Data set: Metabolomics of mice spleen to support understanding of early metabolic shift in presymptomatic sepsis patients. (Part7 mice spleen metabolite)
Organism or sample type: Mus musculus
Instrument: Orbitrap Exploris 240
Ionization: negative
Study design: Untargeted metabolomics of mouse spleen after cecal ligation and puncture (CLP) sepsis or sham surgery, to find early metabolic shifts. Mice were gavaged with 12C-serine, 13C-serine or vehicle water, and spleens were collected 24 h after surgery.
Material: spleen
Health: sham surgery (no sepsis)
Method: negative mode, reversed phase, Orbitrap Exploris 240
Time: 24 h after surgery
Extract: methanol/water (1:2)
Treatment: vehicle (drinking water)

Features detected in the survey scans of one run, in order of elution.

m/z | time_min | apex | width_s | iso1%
281.027 | 7.74 | 1.4e5 | 3 | -
329.234 | 7.74 | 5.8e4 | 5 | -
299.044 | 7.74 | 5.1e4 | 3 | -
462.878 | 7.75 | 1.1e5 | 77 | -
426.968 | 7.76 | 9.9e4 | 3 | -
416.207 | 7.76 | 9.5e4 | 3 | -
348.220 | 7.76 | 5.8e4 | 3 | -
253.145 | 7.78 | 1.1e5 | 3 | -
459.981 | 7.79 | 1.6e5 | 3 | -
133.907 | 7.79 | 8.7e4 | 10 | -
219.951 | 7.79 | 7.5e4 | 16 | -
622.707 | 7.79 | 6.5e4 | 70 | -
193.087 | 7.80 | 1.2e5 | 3 | -
129.976 | 7.82 | 9.9e4 | 103 | -
610.810 | 7.82 | 5.9e4 | 67 | -
396.960 | 7.83 | 3.2e5 | 3 | -
381.987 | 7.83 | 2.6e5 | 3 | -
451.970 | 7.83 | 1.3e5 | 3 | -
427.989 | 7.83 | 1.0e5 | 3 | -
363.925 | 7.83 | 9.1e4 | 3 | -
371.958 | 7.83 | 9.1e4 | 3 | -
686.752 | 7.83 | 9.0e4 | 61 | -
370.003 | 7.83 | 8.4e4 | 3 | -
355.029 | 7.83 | 8.0e4 | 3 | -
384.935 | 7.83 | 7.1e4 | 80 | -
365.922 | 7.83 | 7.1e4 | 3 | -
174.926 | 7.85 | 6.6e4 | 17 | -
229.144 | 7.86 | 1.2e5 | 3 | -
315.229 | 7.86 | 6.9e4 | 3 | -
488.238 | 7.90 | 3.7e5 | 3 | -
315.182 | 7.90 | 9.5e4 | 3 | -
420.251 | 7.91 | 1.1e5 | 3 | -
608.809 | 7.91 | 1.1e5 | 86 | -
145.924 | 7.94 | 9.8e4 | 25 | -
223.902 | 7.94 | 8.8e4 | 18 | -
624.754 | 7.94 | 5.1e4 | 22 | -
219.951 | 7.95 | 7.5e4 | 14 | -
428.070 | 7.97 | 2.0e5 | 3 | -
438.098 | 7.97 | 1.9e5 | 3 | -
239.067 | 7.97 | 1.2e5 | 3 | -
418.041 | 7.97 | 8.8e4 | 3 | -
223.134 | 7.97 | 7.6e4 | 3 | -
146.966 | 7.97 | 7.6e4 | 115 | -
407.169 | 7.97 | 7.5e4 | 3 | -
420.038 | 7.97 | 6.9e4 | 3 | -
473.996 | 7.98 | 1.2e5 | 7 | -
180.067 | 7.98 | 5.8e4 | 3 | -
248.887 | 7.99 | 1.1e5 | 80 | -
435.206 | 7.99 | 9.7e4 | 4 | -
471.837 | 7.99 | 7.4e4 | 67 | -
688.753 | 7.99 | 6.1e4 | 75 | -
530.866 | 8.00 | 6.5e4 | 69 | -
239.129 | 8.01 | 2.9e5 | 3 | -
195.139 | 8.01 | 7.3e4 | 3 | -
294.954 | 8.01 | 5.1e4 | 79 | -
331.249 | 8.02 | 2.7e5 | 3 | 16
316.875 | 8.02 | 7.5e4 | 93 | -
429.988 | 8.05 | 1.4e5 | 3 | -
194.082 | 8.05 | 9.0e4 | 3 | -
419.959 | 8.05 | 9.0e4 | 3 | -
589.762 | 8.05 | 6.7e4 | 64 | -
243.160 | 8.06 | 1.5e5 | 3 | -
223.901 | 8.07 | 9.4e4 | 11 | -
682.150 | 8.09 | 1.4e5 | 3 | -
646.189 | 8.09 | 1.2e5 | 3 | -
435.206 | 8.09 | 1.1e5 | 3 | -
601.323 | 8.09 | 9.9e4 | 3 | -
658.173 | 8.09 | 9.1e4 | 3 | -
760.093 | 8.09 | 6.7e4 | 3 | -
746.115 | 8.09 | 5.8e4 | 3 | -
73.353 | 8.09 | 5.7e4 | 3 | -
143.935 | 8.10 | 1.5e5 | 71 | -
412.192 | 8.10 | 9.3e4 | 5 | -
209.923 | 8.10 | 6.8e4 | 9 | -
390.044 | 8.11 | 3.3e5 | 3 | -
380.015 | 8.11 | 2.9e5 | 3 | -
142.914 | 8.11 | 2.8e5 | 55 | -
384.161 | 8.11 | 2.0e5 | 11 | 25
334.010 | 8.11 | 1.5e5 | 3 | -
344.038 | 8.11 | 1.4e5 | 3 | -
227.165 | 8.11 | 1.3e5 | 3 | -
346.054 | 8.11 | 1.1e5 | 4 | -
362.049 | 8.11 | 1.1e5 | 3 | -
219.951 | 8.11 | 9.0e4 | 13 | -
226.900 | 8.11 | 7.8e4 | 53 | -
241.914 | 8.11 | 7.7e4 | 9 | -
394.085 | 8.11 | 7.5e4 | 3 | -
336.026 | 8.12 | 9.6e4 | 3 | -
411.305 | 8.14 | 1.1e5 | 3 | -
514.894 | 8.14 | 5.2e4 | 63 | -
161.894 | 8.15 | 5.2e4 | 51 | -
114.918 | 8.16 | 1.0e5 | 57 | -
102.934 | 8.16 | 7.5e4 | 39 | -
205.014 | 8.16 | 6.5e4 | 51 | -
536.805 | 8.16 | 5.6e4 | 43 | -
473.836 | 8.17 | 7.2e4 | 71 | -
676.797 | 8.17 | 6.9e4 | 80 | -
151.884 | 8.17 | 6.4e4 | 61 | -
223.901 | 8.18 | 1.0e5 | 6 | -
125.899 | 8.18 | 7.6e4 | 51 | -
554.720 | 8.18 | 6.1e4 | 106 | -
375.843 | 8.18 | 5.3e4 | 76 | -
724.703 | 8.19 | 5.4e4 | 62 | -
271.893 | 8.20 | 5.6e4 | 40 | -
242.082 | 8.21 | 5.1e4 | 3 | -
123.902 | 8.22 | 1.8e5 | 34 | -
310.931 | 8.22 | 9.3e4 | 65 | -
523.774 | 8.22 | 6.4e4 | 36 | -
478.777 | 8.22 | 5.2e4 | 40 | -
194.082 | 8.23 | 3.1e5 | 3 | -
223.901 | 8.23 | 9.7e4 | 6 | -
440.886 | 8.24 | 7.3e4 | 59 | -
204.018 | 8.24 | 5.4e4 | 36 | -
198.932 | 8.26 | 5.1e4 | 45 | -
219.951 | 8.27 | 8.7e4 | 12 | -
470.979 | 8.28 | 1.6e5 | 3 | -
456.006 | 8.28 | 1.4e5 | 3 | -
525.989 | 8.28 | 7.7e4 | 3 | -
394.890 | 8.29 | 4.5e5 | 90 | -
195.874 | 8.29 | 7.8e4 | 60 | -
792.690 | 8.30 | 1.0e5 | 63 | -
245.887 | 8.30 | 7.6e4 | 57 | -
223.901 | 8.32 | 1.1e5 | 4 | -
592.836 | 8.34 | 7.6e4 | 41 | -
229.874 | 8.35 | 1.0e5 | 56 | -
190.934 | 8.35 | 6.0e4 | 71 | -
316.801 | 8.35 | 5.4e4 | 65 | -
586.818 | 8.35 | 5.1e4 | 49 | -
462.805 | 8.37 | 9.1e4 | 100 | -
189.858 | 8.37 | 6.1e4 | 49 | -
446.906 | 8.37 | 5.7e4 | 65 | -
205.883 | 8.37 | 5.1e4 | 19 | -
236.929 | 8.38 | 1.2e5 | 64 | -
602.793 | 8.38 | 9.6e4 | 57 | -
174.908 | 8.39 | 7.3e4 | 43 | -
362.941 | 8.40 | 5.5e4 | 26 | -
343.260 | 8.41 | 3.6e5 | 3 | -
378.918 | 8.41 | 1.2e5 | 58 | -
223.901 | 8.41 | 1.0e5 | 13 | -
396.891 | 8.41 | 9.6e4 | 86 | -
310.857 | 8.41 | 5.3e4 | 32 | -
388.874 | 8.42 | 1.4e5 | 65 | -
209.834 | 8.42 | 1.0e5 | 40 | -
622.761 | 8.42 | 5.5e4 | 71 | -
328.213 | 8.43 | 1.7e5 | 3 | -
102.934 | 8.43 | 7.3e4 | 11 | -
191.860 | 8.43 | 6.4e4 | 42 | -
193.857 | 8.43 | 5.7e4 | 42 | -
161.850 | 8.44 | 1.1e5 | 52 | -
259.872 | 8.44 | 5.2e4 | 9 | -
170.910 | 8.45 | 6.4e4 | 56 | -
239.067 | 8.47 | 3.6e5 | 3 | -
299.234 | 8.47 | 8.3e4 | 3 | -
618.764 | 8.49 | 1.9e5 | 86 | -
253.919 | 8.49 | 1.6e5 | 76 | -
136.902 | 8.49 | 6.5e4 | 28 | -
511.828 | 8.49 | 5.7e4 | 46 | -
497.850 | 8.49 | 5.2e4 | 55 | -
230.843 | 8.50 | 1.2e5 | 41 | -
387.287 | 8.50 | 7.7e4 | 3 | -
439.888 | 8.50 | 5.6e4 | 55 | -
237.873 | 8.50 | 5.6e4 | 18 | -
205.840 | 8.51 | 2.9e5 | 52 | -
207.837 | 8.51 | 2.9e5 | 55 | -
184.856 | 8.51 | 5.5e4 | 41 | -
88.933 | 8.51 | 5.3e4 | 45 | -
333.135 | 8.52 | 2.2e5 | 3 | -
350.125 | 8.52 | 1.7e5 | 3 | -
349.836 | 8.52 | 1.7e5 | 40 | -
456.862 | 8.52 | 1.4e5 | 63 | -
401.123 | 8.52 | 1.1e5 | 3 | -
216.883 | 8.52 | 6.9e4 | 59 | -
219.948 | 8.52 | 6.4e4 | 5 | -
479.066 | 8.52 | 6.0e4 | 3 | -
411.078 | 8.52 | 5.6e4 | 3 | -
158.908 | 8.53 | 2.1e5 | 63 | -
93.909 | 8.55 | 6.0e4 | 50 | -
203.886 | 8.56 | 2.5e5 | 57 | -
122.894 | 8.56 | 9.9e4 | 49 | -
180.906 | 8.56 | 8.4e4 | 51 | -
433.128 | 8.56 | 6.0e4 | 6 | -
382.131 | 8.56 | 5.8e4 | 7 | -
169.925 | 8.57 | 2.3e5 | 65 | -
233.861 | 8.57 | 8.5e4 | 61 | -
162.893 | 8.57 | 5.6e4 | 53 | -
464.803 | 8.57 | 5.2e4 | 16 | -
150.876 | 8.58 | 1.6e5 | 50 | -
365.140 | 8.58 | 1.5e5 | 8 | 21
247.902 | 8.58 | 8.6e4 | 41 | -
228.908 | 8.58 | 6.3e4 | 44 | -
511.071 | 8.58 | 5.1e4 | 3 | -
248.904 | 8.60 | 2.9e5 | 58 | -
243.890 | 8.60 | 1.8e5 | 66 | -
219.863 | 8.60 | 1.6e5 | 57 | -
238.875 | 8.61 | 3.5e5 | 57 | -
279.906 | 8.61 | 2.5e5 | 45 | -
289.934 | 8.61 | 2.5e5 | 57 | -
119.908 | 8.61 | 2.4e5 | 62 | -
157.899 | 8.61 | 2.3e5 | 57 | -
226.892 | 8.61 | 1.8e5 | 51 | -
129.867 | 8.61 | 1.8e5 | 54 | -
252.916 | 8.61 | 1.7e5 | 59 | -
228.846 | 8.61 | 1.6e5 | 42 | -
159.897 | 8.61 | 1.4e5 | 51 | -
238.937 | 8.61 | 1.4e5 | 55 | -
214.867 | 8.61 | 1.4e5 | 42 | -
240.872 | 8.61 | 1.3e5 | 57 | -
163.847 | 8.61 | 1.2e5 | 45 | -
242.887 | 8.61 | 9.7e4 | 38 | -
121.905 | 8.61 | 7.8e4 | 37 | -
281.902 | 8.61 | 7.8e4 | 44 | -
233.155 | 8.61 | 7.6e4 | 3 | -
175.962 | 8.61 | 6.3e4 | 9 | -
556.764 | 8.61 | 5.2e4 | 39 | -
176.875 | 8.61 | 5.1e4 | 10 | -
192.993 | 8.62 | 4.1e5 | 61 | -
201.889 | 8.62 | 4.0e5 | 63 | -
123.902 | 8.62 | 2.1e5 | 31 | -
303.913 | 8.62 | 1.5e5 | 55 | -
420.841 | 8.62 | 1.4e5 | 53 | -
91.912 | 8.62 | 1.4e5 | 59 | -
223.902 | 8.62 | 1.3e5 | 13 | -
656.715 | 8.62 | 8.6e4 | 30 | -
219.951 | 8.62 | 8.5e4 | 5 | -
593.796 | 8.62 | 7.3e4 | 18 | -
173.909 | 8.62 | 6.3e4 | 60 | -
123.878 | 8.63 | 9.9e4 | 44 | -
411.881 | 8.63 | 6.5e4 | 87 | -
747.693 | 8.63 | 5.6e4 | 10 | -
102.933 | 8.64 | 7.6e4 | 8 | -
325.833 | 8.64 | 5.1e4 | 24 | -
148.879 | 8.65 | 3.9e5 | 59 | -
220.896 | 8.66 | 8.2e4 | 59 | -
297.827 | 8.66 | 6.7e4 | 40 | -
453.787 | 8.68 | 6.6e4 | 63 | -
207.976 | 8.68 | 6.0e4 | 41 | -
313.238 | 8.69 | 2.4e5 | 3 | -
458.161 | 8.69 | 1.0e5 | 4 | -
448.132 | 8.69 | 9.1e4 | 3 | -
293.885 | 8.71 | 1.1e5 | 54 | -
371.901 | 8.71 | 9.6e4 | 76 | -
219.951 | 8.71 | 9.1e4 | 5 | -
534.805 | 8.72 | 1.3e5 | 62 | -
216.864 | 8.72 | 8.6e4 | 40 | -
165.933 | 8.72 | 5.3e4 | 61 | -
324.881 | 8.72 | 5.2e4 | 46 | -
540.822 | 8.73 | 2.2e5 | 90 | -
474.835 | 8.73 | 1.4e5 | 85 | -
620.764 | 8.73 | 9.3e4 | 76 | -
670.780 | 8.73 | 6.8e4 | 40 | -
476.831 | 8.73 | 5.6e4 | 75 | -
521.774 | 8.74 | 1.1e5 | 75 | -
470.838 | 8.74 | 7.0e4 | 78 | -
133.907 | 8.75 | 1.6e5 | 58 | -
223.902 | 8.75 | 1.1e5 | 5 | -
213.873 | 8.75 | 8.5e4 | 61 | -
269.877 | 8.75 | 5.5e4 | 3 | -
212.911 | 8.76 | 1.1e5 | 3 | -
219.952 | 8.76 | 1.0e5 | 5 | -
302.912 | 8.76 | 6.0e4 | 36 | -
312.836 | 8.76 | 5.3e4 | 23 | -
106.944 | 8.76 | 5.3e4 | 33 | -
171.947 | 8.77 | 6.2e4 | 15 | -
793.136 | 8.79 | 1.1e5 | 5 | -
570.210 | 8.79 | 8.4e4 | 5 | -
561.174 | 8.79 | 6.9e4 | 4 | -
573.218 | 8.79 | 6.5e4 | 5 | -
912.507 | 8.80 | 4.2e5 | 3 | 77
657.161 | 8.80 | 3.7e5 | 5 | 38
693.211 | 8.80 | 3.0e5 | 5 | 32
541.264 | 8.80 | 2.8e5 | 5 | 19
421.227 | 8.80 | 2.7e5 | 5 | 19
559.176 | 8.80 | 2.3e5 | 5 | -
615.268 | 8.80 | 2.1e5 | 5 | 35
913.587 | 8.80 | 2.0e5 | 3 | 65
456.305 | 8.80 | 1.9e5 | 3 | -
565.239 | 8.80 | 1.7e5 | 3 | 52
265.148 | 8.80 | 1.6e5 | 4 | -
188.941 | 8.80 | 1.4e5 | 7 | -
255.929 | 8.80 | 1.4e5 | 7 | -
761.198 | 8.80 | 1.4e5 | 5 | 39
157.931 | 8.80 | 1.3e5 | 7 | -
553.211 | 8.80 | 1.2e5 | 3 | -
494.228 | 8.80 | 1.2e5 | 3 | -
715.201 | 8.80 | 1.2e5 | 4 | -
110.976 | 8.80 | 1.1e5 | 5 | -
469.264 | 8.80 | 1.1e5 | 4 | -
530.205 | 8.80 | 1.0e5 | 3 | -
572.147 | 8.80 | 9.9e4 | 3 | -
300.920 | 8.80 | 9.8e4 | 7 | -
598.240 | 8.80 | 9.5e4 | 3 | -
683.256 | 8.80 | 8.8e4 | 5 | -
935.513 | 8.80 | 8.5e4 | 3 | -
544.204 | 8.80 | 8.4e4 | 5 | -
687.194 | 8.80 | 8.4e4 | 4 | -
755.181 | 8.80 | 8.1e4 | 4 | -
442.166 | 8.80 | 7.6e4 | 4 | -
131.944 | 8.80 | 7.2e4 | 7 | -
615.194 | 8.80 | 6.7e4 | 4 | -
574.225 | 8.80 | 6.6e4 | 3 | -
649.132 | 8.80 | 6.3e4 | 3 | -
557.198 | 8.80 | 6.0e4 | 3 | -
293.178 | 8.80 | 6.0e4 | 3 | -
633.226 | 8.80 | 5.6e4 | 4 | -
551.198 | 8.80 | 5.6e4 | 3 | -
203.074 | 8.80 | 5.6e4 | 8 | -
611.155 | 8.80 | 5.4e4 | 4 | -
554.195 | 8.80 | 5.3e4 | 4 | -
579.218 | 8.82 | 3.8e5 | 3 | 27
132.868 | 8.82 | 3.6e5 | 10 | -
559.237 | 8.82 | 3.0e5 | 4 | 29
410.299 | 8.82 | 2.9e5 | 3 | -
923.543 | 8.82 | 2.5e5 | 3 | 61
624.215 | 8.82 | 2.0e5 | 5 | -
725.149 | 8.82 | 2.0e5 | 5 | 37
527.275 | 8.82 | 1.9e5 | 4 | 34
403.953 | 8.82 | 1.9e5 | 7 | 26
703.165 | 8.82 | 1.6e5 | 4 | 53
501.202 | 8.82 | 1.5e5 | 3 | -
620.223 | 8.82 | 1.5e5 | 3 | 30
647.206 | 8.82 | 1.5e5 | 4 | -
496.284 | 8.82 | 1.4e5 | 3 | -
560.182 | 8.82 | 1.4e5 | 5 | -
197.963 | 8.82 | 1.3e5 | 11 | -
376.891 | 8.82 | 1.2e5 | 6 | -
677.239 | 8.82 | 1.1e5 | 3 | -
569.306 | 8.82 | 9.7e4 | 3 | -
102.934 | 8.82 | 9.4e4 | 10 | -
98.907 | 8.82 | 8.7e4 | 5 | -
647.133 | 8.82 | 7.7e4 | 3 | -
313.164 | 8.82 | 6.5e4 | 5 | -
555.196 | 8.82 | 6.5e4 | 3 | -
353.200 | 8.82 | 6.0e4 | 3 | -
655.165 | 8.82 | 5.3e4 | 3 | -
141.936 | 8.82 | 5.2e4 | 11 | -
102.949 | 8.83 | 4.3e5 | 233 | -
609.251 | 8.83 | 1.8e5 | 4 | -
390.906 | 8.83 | 1.0e5 | 12 | -
692.204 | 8.83 | 9.4e4 | 5 | -
248.922 | 8.83 | 6.3e4 | 7 | -
189.940 | 8.83 | 6.2e4 | 5 | -
548.196 | 8.84 | 2.9e5 | 5 | 36
569.206 | 8.84 | 1.9e5 | 5 | -
393.250 | 8.84 | 8.8e4 | 3 | -
346.864 | 8.84 | 5.2e4 | 114 | -
436.132 | 8.85 | 1.7e5 | 3 | -
446.162 | 8.85 | 1.6e5 | 3 | -
367.907 | 8.85 | 9.5e4 | 8 | -
455.188 | 8.85 | 8.5e4 | 5 | -
438.129 | 8.85 | 6.9e4 | 3 | -
385.163 | 8.85 | 5.2e4 | 11 | -
394.152 | 8.86 | 1.2e5 | 3 | -
377.162 | 8.86 | 1.1e5 | 3 | -
445.149 | 8.86 | 7.4e4 | 3 | -
216.883 | 8.89 | 7.1e4 | 90 | -
544.998 | 8.94 | 1.7e5 | 3 | 41
511.963 | 8.94 | 8.6e4 | 3 | -
102.934 | 8.94 | 8.1e4 | 18 | -
223.901 | 8.95 | 1.1e5 | 11 | -
530.025 | 8.95 | 9.4e4 | 3 | -
600.008 | 8.95 | 7.5e4 | 3 | -
172.909 | 8.95 | 5.2e4 | 24 | -
447.144 | 8.96 | 1.0e5 | 7 | -
379.156 | 8.97 | 2.9e5 | 7 | 22
396.146 | 8.97 | 1.0e5 | 6 | -
457.099 | 8.97 | 1.0e5 | 7 | -
661.062 | 8.97 | 6.7e4 | 5 | -
189.858 | 8.97 | 5.5e4 | 111 | -
525.087 | 8.98 | 8.0e4 | 5 | -
325.833 | 8.98 | 5.7e4 | 133 | -
219.845 | 9.00 | 5.3e4 | 298 | -
349.867 | 9.01 | 5.1e4 | 14 | -
223.902 | 9.04 | 1.2e5 | 5 | -
293.179 | 9.04 | 5.1e4 | 14 | -
408.101 | 9.06 | 2.3e5 | 3 | 20
398.072 | 9.06 | 1.5e5 | 3 | -
418.130 | 9.06 | 1.4e5 | 3 | -
400.069 | 9.06 | 1.0e5 | 3 | -
431.107 | 9.06 | 7.2e4 | 3 | -
421.188 | 9.06 | 6.6e4 | 3 | -
151.884 | 9.07 | 6.3e4 | 47 | -
489.175 | 9.07 | 5.6e4 | 3 | -
438.178 | 9.07 | 5.6e4 | 3 | -
393.250 | 9.08 | 3.8e5 | 5 | 22
514.149 | 9.08 | 1.5e5 | 5 | -
482.138 | 9.08 | 1.3e5 | 5 | -
476.104 | 9.08 | 6.5e4 | 3 | -
444.166 | 9.08 | 5.3e4 | 3 | -
480.140 | 9.08 | 5.2e4 | 5 | -
495.116 | 9.09 | 2.6e5 | 5 | 27
459.139 | 9.09 | 2.0e5 | 5 | 28
593.100 | 9.09 | 7.6e4 | 4 | -
434.137 | 9.09 | 6.8e4 | 3 | -
550.126 | 9.09 | 6.0e4 | 3 | -
508.086 | 9.09 | 5.8e4 | 4 | -
417.208 | 9.09 | 5.7e4 | 4 | -
383.221 | 9.09 | 5.2e4 | 4 | -
223.901 | 9.12 | 1.0e5 | 6 | -
532.220 | 9.13 | 1.0e5 | 3 | -
522.193 | 9.13 | 5.2e4 | 3 | -
